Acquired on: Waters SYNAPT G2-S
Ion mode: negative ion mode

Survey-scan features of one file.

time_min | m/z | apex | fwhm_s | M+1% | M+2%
10.44 | 516.806 | 3.8e2 | 69 | - | -
10.44 | 846.725 | 3.3e2 | 53 | - | -
10.44 | 309.151 | 2.9e2 | 84 | - | -
10.44 | 553.861 | 2.8e2 | 56 | - | -
10.44 | 820.699 | 2.8e2 | 33 | - | -
10.44 | 794.701 | 2.5e2 | 40 | - | -
10.50 | 365.139 | 8.4e2 | 49 | 29 | -
10.50 | 626.783 | 5.4e2 | 36 | - | -
10.50 | 806.741 | 4.1e2 | 43 | - | -
10.50 | 662.826 | 3.9e2 | 81 | - | -
10.50 | 432.844 | 3.8e2 | 32 | - | -
10.50 | 442.803 | 3.0e2 | 92 | - | -
10.50 | 686.737 | 2.3e2 | 88 | - | -
10.50 | 144.045 | 1.9e2 | 45 | - | -
10.56 | 830.760 | 4.1e2 | 41 | - | -
10.56 | 250.962 | 2.6e2 | 25 | - | -
10.56 | 494.815 | 2.6e2 | 35 | - | -
10.56 | 296.871 | 2.4e2 | 71 | - | -
10.56 | 137.025 | 1.9e2 | 109 | - | -
10.56 | 132.900 | 1.9e2 | 48 | - | -
10.64 | 510.875 | 2.7e2 | 45 | - | -
10.64 | 816.759 | 2.5e2 | 45 | - | -
10.64 | 824.718 | 2.2e2 | 53 | - | -
10.64 | 209.007 | 1.9e2 | 73 | - | -
10.64 | 192.971 | 1.8e2 | 45 | - | -
10.64 | 172.942 | 1.6e2 | 41 | - | -
10.70 | 266.932 | 4.1e2 | 79 | - | -
10.70 | 141.924 | 4.0e2 | 113 | - | -
10.70 | 444.891 | 1.8e2 | 32 | - | -
10.78 | 299.150 | 5.2e2 | 36 | - | -
10.78 | 233.971 | 3.1e2 | 124 | - | -
10.78 | 689.831 | 3.0e2 | 20 | - | -
10.78 | 798.801 | 2.7e2 | 89 | - | -
10.78 | 602.775 | 2.5e2 | 23 | - | -
10.78 | 341.002 | 2.0e2 | 32 | - | -
10.83 | 176.981 | 4.7e2 | 49 | - | -
10.83 | 334.919 | 4.2e2 | 40 | - | -
10.83 | 263.960 | 4.0e2 | 16 | - | -
10.83 | 528.849 | 3.1e2 | 169 | - | -
10.83 | 465.973 | 1.4e2 | 36 | - | -
